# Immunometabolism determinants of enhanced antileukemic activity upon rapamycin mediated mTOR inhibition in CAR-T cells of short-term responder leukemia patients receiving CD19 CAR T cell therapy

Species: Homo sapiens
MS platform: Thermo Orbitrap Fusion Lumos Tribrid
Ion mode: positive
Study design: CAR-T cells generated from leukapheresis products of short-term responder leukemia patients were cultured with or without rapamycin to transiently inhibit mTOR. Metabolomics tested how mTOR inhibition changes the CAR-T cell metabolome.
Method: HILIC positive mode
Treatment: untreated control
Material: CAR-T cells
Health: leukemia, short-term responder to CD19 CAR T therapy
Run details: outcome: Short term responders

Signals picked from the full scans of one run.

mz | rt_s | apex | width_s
326.3048 | 68 | 3.3e5 | 5
266.9253 | 68 | 2.9e5 | 4
101.0597 | 68 | 2.5e5 | 8
199.1693 | 68 | 2.4e5 | 4
103.9554 | 68 | 1.4e6 | 28
270.2428 | 68 | 6.5e5 | 3
496.4206 | 68 | 6.0e5 | 4
674.5045 | 68 | 5.8e5 | 2
611.1566 | 68 | 5.8e5 | 3
245.2265 | 68 | 5.7e5 | 4
319.2997 | 68 | 4.9e5 | 5
235.2422 | 68 | 4.8e5 | 3
468.3323 | 68 | 4.6e5 | 4
247.0940 | 68 | 3.6e5 | 8
353.2684 | 69 | 1.2e6 | 4
468.3892 | 69 | 1.1e6 | 4
379.3054 | 69 | 9.4e5 | 4
482.4052 | 69 | 9.3e5 | 4
382.2799 | 69 | 8.6e5 | 4
431.3505 | 69 | 8.3e5 | 2
523.2216 | 69 | 7.1e5 | 4
179.0353 | 69 | 6.7e5 | 4
343.1880 | 69 | 6.4e5 | 3
399.3258 | 69 | 6.2e5 | 3
371.2790 | 69 | 5.6e5 | 5
97.0648 | 69 | 5.5e5 | 5
256.2272 | 69 | 4.8e5 | 4
410.3119 | 69 | 3.3e5 | 3
348.2902 | 69 | 3.0e5 | 4
369.3000 | 69 | 2.4e5 | 7
482.3686 | 69 | 2.3e5 | 4
136.1121 | 69 | 2.2e5 | 4
526.4307 | 69 | 1.2e6 | 2
540.4471 | 69 | 7.0e5 | 2
207.1590 | 69 | 6.8e5 | 4
345.2632 | 69 | 5.4e5 | 2
115.0542 | 69 | 4.9e5 | 2
382.3157 | 69 | 3.4e5 | 3
512.4152 | 70 | 1.4e6 | 3
369.2636 | 70 | 1.2e6 | 4
460.2692 | 70 | 1.0e6 | 2
295.2270 | 70 | 8.1e5 | 3
103.0542 | 70 | 7.8e5 | 4
279.1226 | 70 | 7.4e5 | 4
453.1672 | 70 | 7.1e5 | 2
370.3312 | 70 | 7.0e5 | 4
104.0620 | 70 | 6.9e5 | 3
117.0699 | 70 | 6.6e5 | 3
483.3527 | 70 | 5.7e5 | 3
106.0651 | 70 | 5.4e5 | 5
277.2162 | 70 | 5.3e5 | 3
103.8022 | 70 | 5.3e5 | 3
313.2375 | 70 | 5.2e5 | 4
132.0809 | 70 | 4.2e5 | 2
274.2743 | 70 | 3.5e5 | 10
351.2529 | 70 | 3.3e5 | 4
556.4414 | 71 | 1.1e6 | 2
319.2271 | 71 | 1.1e6 | 2
431.2063 | 71 | 8.8e5 | 4
614.4833 | 71 | 8.4e5 | 3
123.0804 | 71 | 8.1e5 | 12
214.1802 | 71 | 7.7e5 | 2
171.1492 | 71 | 6.0e5 | 195
123.0998 | 71 | 5.9e5 | 4
496.3483 | 71 | 4.5e5 | 2
367.2688 | 71 | 1.3e6 | 2
658.5094 | 71 | 7.6e5 | 2
514.3582 | 71 | 6.4e5 | 5
294.2067 | 71 | 6.2e5 | 3
820.6204 | 72 | 1.4e6 | 3
822.6371 | 72 | 1.1e6 | 3
433.3527 | 72 | 1.0e6 | 2
824.6514 | 72 | 9.7e5 | 2
413.2536 | 72 | 8.9e5 | 2
798.5973 | 72 | 8.9e5 | 3
756.5525 | 72 | 8.6e5 | 4
309.2275 | 72 | 7.5e5 | 2
822.5979 | 72 | 7.1e5 | 3
90.0666 | 72 | 5.3e5 | 3
790.5791 | 72 | 5.3e5 | 4
98.9841 | 72 | 5.0e5 | 5
87.6240 | 72 | 4.8e5 | 4
84.6222 | 72 | 4.8e5 | 5
87.4014 | 72 | 4.3e5 | 3
395.2427 | 72 | 4.1e5 | 5
86.9521 | 72 | 3.7e5 | 3
124.9998 | 72 | 3.0e5 | 5
368.4251 | 72 | 1.4e6 | 4
664.5276 | 72 | 1.3e6 | 4
774.5428 | 72 | 1.3e6 | 3
780.5517 | 72 | 1.2e6 | 2
716.5579 | 72 | 1.2e6 | 3
178.2865 | 72 | 1.0e6 | 6
738.5427 | 72 | 9.3e5 | 3
830.5691 | 72 | 9.2e5 | 2
326.3784 | 72 | 8.6e5 | 3
605.5499 | 72 | 8.4e5 | 4
802.6296 | 72 | 8.4e5 | 3
730.5739 | 72 | 7.3e5 | 3
764.5589 | 72 | 7.2e5 | 3
